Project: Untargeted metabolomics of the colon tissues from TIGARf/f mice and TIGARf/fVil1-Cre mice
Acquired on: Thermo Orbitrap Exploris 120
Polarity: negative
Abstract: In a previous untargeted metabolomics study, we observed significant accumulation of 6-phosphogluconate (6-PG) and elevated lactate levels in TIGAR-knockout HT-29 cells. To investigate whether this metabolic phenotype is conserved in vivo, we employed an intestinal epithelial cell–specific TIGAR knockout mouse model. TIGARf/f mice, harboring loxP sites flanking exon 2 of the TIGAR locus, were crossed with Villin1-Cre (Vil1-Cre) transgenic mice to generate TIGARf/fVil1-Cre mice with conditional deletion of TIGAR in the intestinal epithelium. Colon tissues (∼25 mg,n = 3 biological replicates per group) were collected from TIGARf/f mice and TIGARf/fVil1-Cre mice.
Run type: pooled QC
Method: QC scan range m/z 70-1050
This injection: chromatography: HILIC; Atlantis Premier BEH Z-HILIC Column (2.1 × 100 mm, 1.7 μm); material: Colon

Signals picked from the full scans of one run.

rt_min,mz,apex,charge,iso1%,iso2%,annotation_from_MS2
4.94,88.040,2.9e5,-,-,-,
4.94,126.905,2.7e5,-,-,-,
4.96,116.972,2.4e5,-,-,-,
4.99,119.947,2.4e5,-,-,-,
5.00,89.024,9.8e5,-,-,-,
5.00,85.004,6.1e5,-,-,-,
5.04,89.024,9.6e5,-,-,-,
5.05,299.026,3.8e5,-,-,-,
5.06,214.049,3.4e6,1,5,1,C5H13NO6P-
5.06,116.929,7.2e5,-,-,-,
5.06,296.052,3.2e5,-,-,-,
5.12,85.004,6.0e5,1,3,-,
5.20,306.076,8.0e5,1,11,5,
5.20,328.058,2.5e5,1,11,-,
5.21,89.024,9.4e5,-,-,-,
5.22,78.959,2.5e5,-,-,-,
5.23,85.004,5.0e5,-,-,-,
5.24,78.959,2.7e5,-,-,-,
5.29,540.054,1.4e6,1,19,4,
5.29,662.102,4.9e5,1,26,-,
5.30,414.037,2.2e5,1,13,-,
5.31,134.895,5.1e5,-,-,-,
5.31,146.046,1.5e7,1,6,1,C5H8NO4-
5.31,231.023,4.2e6,1,6,2,
5.31,128.035,3.6e6,1,6,-,
5.31,102.056,2.3e6,1,5,-,
5.31,315.081,2.0e6,1,12,-,
5.31,168.028,1.8e6,1,7,-,
5.31,359.044,1.5e6,1,12,-,
5.31,337.063,1.1e6,1,14,-,
5.31,250.031,8.8e5,1,7,-,
5.31,528.081,5.0e5,-,-,-,
5.31,183.971,5.0e5,-,-,-,
5.31,550.061,4.9e5,1,16,-,
5.31,444.022,4.6e5,1,14,-,
5.31,120.032,4.6e5,-,-,-,
5.31,253.005,4.2e5,-,-,-,
5.31,100.934,3.3e5,-,-,-,
5.31,201.071,3.2e5,1,16,18,
5.31,88.040,3.1e5,-,-,-,
5.31,635.039,2.8e5,-,-,-,
5.31,375.018,2.7e5,-,-,-,
5.31,719.097,2.6e5,-,-,-,
5.31,213.013,2.5e5,-,-,-,
5.32,273.038,3.9e6,1,8,2,C7H14O9P-
5.32,89.024,1.0e6,-,-,-,
5.32,202.079,7.6e5,1,10,-,
5.32,203.087,5.1e5,-,-,-,
5.32,464.055,2.8e5,-,-,-,
5.32,442.073,2.5e5,-,-,-,
5.32,93.021,2.3e5,-,-,-,
5.32,358.015,2.2e5,-,-,-,
5.33,83.025,6.6e5,-,-,-,
5.33,332.034,3.2e5,1,9,-,
5.34,116.929,7.3e5,-,-,-,
5.34,143.991,4.4e5,-,-,-,
5.35,88.040,5.1e5,-,-,-,
5.36,132.030,1.5e6,1,5,1,C4H7NO4 [M-H]-
5.36,236.015,4.2e5,1,7,-,
5.38,126.905,2.4e5,-,-,-,
5.39,143.991,6.9e5,-,-,-,
5.40,323.029,2.3e5,1,11,-,
5.42,85.004,5.8e5,-,-,-,
5.46,120.032,3.3e5,-,-,-,
5.49,174.041,4.2e5,1,7,-,
5.51,143.991,7.7e5,-,-,-,
5.51,223.020,3.1e5,-,-,-,
5.54,117.019,2.1e6,1,5,-,
5.54,73.029,1.2e6,1,3,-,
5.54,171.006,5.1e5,-,-,-,C3H8O6P-
5.54,120.032,3.8e5,-,-,-,
5.55,347.039,9.3e5,1,11,-,
5.55,628.056,4.1e5,1,22,-,
5.56,606.074,1.2e6,1,19,5,
5.60,85.004,7.2e5,-,-,-,
5.62,143.991,7.8e5,-,-,-,
5.62,387.026,3.8e5,-,-,-,
5.65,89.024,8.7e5,-,-,-,
5.65,305.023,4.9e5,1,12,-,
5.65,333.059,3.5e5,-,-,-,
5.69,243.027,3.0e6,1,7,2,
5.69,325.031,2.4e5,1,14,-,
5.72,85.004,3.9e5,-,-,-,
5.73,96.970,1.9e6,-,-,-,
5.73,78.959,1.5e6,-,-,-,
5.73,613.140,4.8e5,1,24,-,
5.74,260.892,2.3e5,-,-,-,
5.75,282.958,4.7e5,1,5,-,
5.76,364.960,2.9e5,-,-,-,
5.77,89.024,9.3e5,-,-,-,
5.77,565.048,1.2e6,1,18,5,
5.77,587.030,3.1e5,1,19,-,
5.79,116.929,7.3e5,-,-,-,
5.80,194.906,1.1e6,-,-,-,
5.81,85.004,5.5e5,-,-,-,
5.83,140.012,6.2e5,-,-,-,
5.83,426.022,2.6e5,-,-,-,
5.84,326.000,3.1e5,1,9,-,
5.85,445.053,4.9e5,1,9,-,
5.89,71.014,2.3e5,-,-,-,
5.92,89.024,8.7e5,-,-,-,
5.92,143.991,7.8e5,-,-,-,
5.95,88.040,2.4e5,-,-,-,
5.96,89.024,9.0e5,-,-,-,
5.96,143.991,7.5e5,-,-,-,
5.96,120.032,3.6e5,-,-,-,
5.97,85.004,5.2e5,-,-,-,
6.00,78.959,2.3e5,-,-,-,
6.00,83.025,5.1e5,-,-,-,
6.01,89.024,8.7e5,-,-,-,
6.01,85.004,4.8e5,-,-,-,
6.01,120.032,3.5e5,-,-,-,
6.03,168.043,3.5e5,1,5,-,
6.03,78.959,2.5e5,-,-,-,
6.04,83.025,5.2e5,-,-,-,
6.08,259.022,2.6e5,-,-,-,
6.10,120.032,3.1e5,-,-,-,
6.11,133.014,4.6e5,-,-,-,C4H5O5-
6.11,282.948,3.8e5,1,7,5,
6.11,200.945,3.7e5,-,-,-,
6.12,96.960,1.3e6,-,-,-,
6.12,116.929,8.0e5,-,-,-,
6.18,88.040,2.3e5,-,-,-,
6.20,143.991,7.4e5,-,-,-,
6.20,85.004,4.5e5,-,-,-,
6.22,143.991,7.6e5,-,-,-,
6.23,89.024,8.0e5,-,-,-,
6.23,85.004,4.6e5,-,-,-,
6.25,85.004,5.4e5,-,-,-,
6.30,143.991,7.5e5,-,-,-,
6.33,112.052,8.4e5,-,-,-,C4H6N3O-
6.34,89.024,7.6e5,-,-,-,
6.35,134.047,4.8e5,-,-,-,C5H4N5-
6.36,505.988,1.9e6,1,11,4,
6.36,527.971,5.1e5,1,12,-,
6.36,587.979,4.7e5,1,27,19,
6.36,549.954,3.2e5,-,-,-,
6.36,120.032,4.0e5,-,-,-,
6.37,116.929,7.2e5,-,-,-,
6.38,85.004,4.3e5,-,-,-,
6.40,89.024,7.4e5,-,-,-,
6.40,85.004,5.0e5,-,-,-,
6.44,85.004,6.3e5,1,2,-,
6.47,89.024,7.9e5,-,-,-,
6.51,154.947,2.9e5,-,-,-,
6.55,89.024,8.2e5,-,-,-,
6.55,85.004,1.3e6,-,-,-,
6.57,83.025,5.4e5,-,-,-,C3H3N2O-
6.57,667.064,5.3e5,1,28,52,
6.57,759.093,2.6e5,1,30,-,
6.58,272.089,2.6e5,1,11,-,
6.59,611.144,3.8e6,1,24,13,
6.59,633.126,1.5e6,1,26,11,
6.59,305.069,1.4e6,2,23,-,
6.59,655.108,1.2e6,1,24,11,
6.59,677.090,8.6e5,1,30,11,
6.59,304.061,3.1e5,-,-,-,
6.59,128.035,2.5e5,1,9,-,
6.59,88.040,2.3e5,-,-,-,
6.62,89.024,7.6e5,-,-,-,
6.64,275.017,4.8e5,1,9,-,
6.67,85.004,4.5e5,-,-,-,
6.70,143.991,7.7e5,-,-,-,
6.70,120.032,3.1e5,-,-,-,
6.72,89.024,7.7e5,-,-,-,
6.74,85.004,4.8e5,-,-,-,
6.77,89.024,7.7e5,-,-,-,
6.78,88.040,2.3e5,-,-,-,
6.78,143.991,8.1e5,-,-,-,
6.82,112.052,8.1e5,-,-,-,C4H6N3O-
6.84,85.004,5.1e5,1,3,-,
6.86,143.991,8.2e5,-,-,-,
6.86,305.023,4.8e5,-,-,-,
6.90,143.991,8.3e5,-,-,-,
6.90,85.004,4.6e5,-,-,-,
6.98,85.004,3.6e5,-,-,-,
7.03,143.991,8.1e5,-,-,-,
7.04,387.025,3.6e5,-,-,-,
7.04,223.020,3.1e5,-,-,-,
7.06,85.004,3.8e5,-,-,-,
7.07,143.991,8.1e5,-,-,-,
7.08,83.025,4.9e5,-,-,-,
7.08,120.032,3.9e5,-,-,-,
7.08,88.040,2.3e5,-,-,-,
7.12,89.024,6.9e5,-,-,-,
7.13,85.004,3.4e5,-,-,-,
7.17,120.032,3.4e5,-,-,-,
7.19,83.025,5.0e5,-,-,-,
7.20,89.024,6.8e5,-,-,-,
7.23,85.004,4.5e5,-,-,-,
7.26,240.871,3.4e5,-,-,-,
7.27,143.991,8.1e5,-,-,-,
7.28,83.025,4.7e5,-,-,-,
7.31,112.052,8.3e5,-,-,-,C4H6N3O-
7.35,89.025,5.3e5,-,-,-,
7.35,83.025,4.9e5,-,-,-,
7.41,116.929,5.0e5,-,-,-,
7.43,83.025,5.0e5,-,-,-,
7.45,143.991,8.2e5,-,-,-,
7.48,85.004,3.7e5,-,-,-,
7.51,143.991,8.6e5,-,-,-,
7.51,120.032,3.8e5,-,-,-,
7.53,83.025,5.1e5,-,-,-,
7.57,143.991,8.1e5,-,-,-,
7.57,85.004,5.1e5,-,-,-,
7.61,89.024,6.2e5,-,-,-,
7.61,83.025,4.9e5,-,-,-,
7.73,143.991,8.3e5,-,-,-,
7.75,143.991,7.7e5,-,-,-,
7.75,89.024,6.0e5,-,-,-,
7.77,120.032,3.8e5,-,-,-,
7.80,410.987,2.9e5,1,15,-,
7.81,143.991,7.8e5,-,-,-,
7.86,143.991,7.8e5,-,-,-,
7.91,143.991,7.7e5,-,-,-,
7.93,83.025,5.2e5,-,-,-,C3H3N2O-
7.93,85.004,4.8e5,-,-,-,
7.94,120.032,3.7e5,-,-,-,
7.99,112.052,7.7e5,-,-,-,C4H6N3O-
8.06,89.025,5.3e5,-,-,-,
8.10,143.991,7.3e5,-,-,-,
8.11,126.905,2.3e5,-,-,-,
8.12,85.004,7.2e5,1,3,-,
8.12,83.025,5.0e5,-,-,-,C3H3N2O-
8.12,116.929,4.4e5,-,-,-,
8.24,120.032,3.6e5,-,-,-,
8.28,143.991,6.4e5,-,-,-,
8.28,85.004,4.6e5,-,-,-,
8.34,85.004,4.7e5,1,3,-,
8.35,120.032,3.5e5,-,-,-,
8.39,89.024,4.6e5,-,-,-,
8.40,120.032,3.8e5,-,-,-,
8.40,112.052,8.1e5,-,-,-,C4H6N3O-
8.48,85.004,4.9e5,-,-,-,
8.60,126.905,2.4e5,-,-,-,
8.66,85.004,8.4e5,-,-,-,
8.78,119.947,2.3e5,-,-,-,
8.80,85.004,4.9e5,-,-,-,
8.81,143.991,3.7e5,-,-,-,
8.82,89.024,3.6e5,-,-,-,
8.87,126.905,2.7e5,-,-,-,
8.88,119.947,2.3e5,-,-,-,
8.90,93.021,2.3e5,-,-,-,
8.95,89.024,3.3e5,-,-,-,
8.98,143.991,2.8e5,-,-,-,
9.00,120.032,4.0e5,-,-,-,
9.01,248.973,2.5e5,-,-,-,
9.03,89.024,3.3e5,-,-,-,
9.04,168.989,3.4e6,-,-,-,
9.04,116.929,4.6e5,-,-,-,
9.04,119.947,2.3e5,-,-,-,
9.08,146.966,4.8e6,-,-,-,
9.09,112.052,7.7e5,-,-,-,C4H6N3O-
9.12,119.947,2.7e5,-,-,-,
9.13,83.025,3.4e5,-,-,-,
9.14,212.075,2.4e5,-,-,-,
9.19,85.004,5.9e5,-,-,-,
9.22,120.032,3.5e5,-,-,-,
9.23,126.905,2.6e5,-,-,-,
9.24,119.947,2.4e5,-,-,-,
9.25,384.971,2.0e6,-,-,-,
9.25,85.004,5.5e5,-,-,-,
9.28,116.929,5.0e5,-,-,-,
9.30,120.032,4.1e5,-,-,-,
9.32,119.947,2.5e5,-,-,-,
9.33,89.024,3.2e5,-,-,-,
9.34,146.966,5.0e6,-,-,-,
9.36,126.905,2.8e5,-,-,-,
9.37,85.004,5.2e5,-,-,-,
9.37,119.947,2.4e5,-,-,-,
9.38,255.233,1.2e6,-,-,-,
9.41,120.032,3.5e5,-,-,-,
9.43,231.943,4.5e5,-,-,-,
9.43,256.236,2.3e5,-,-,-,
9.48,85.004,5.2e5,-,-,-,
9.49,89.024,3.1e5,-,-,-,
9.86,120.031,3.6e5,-,-,-,
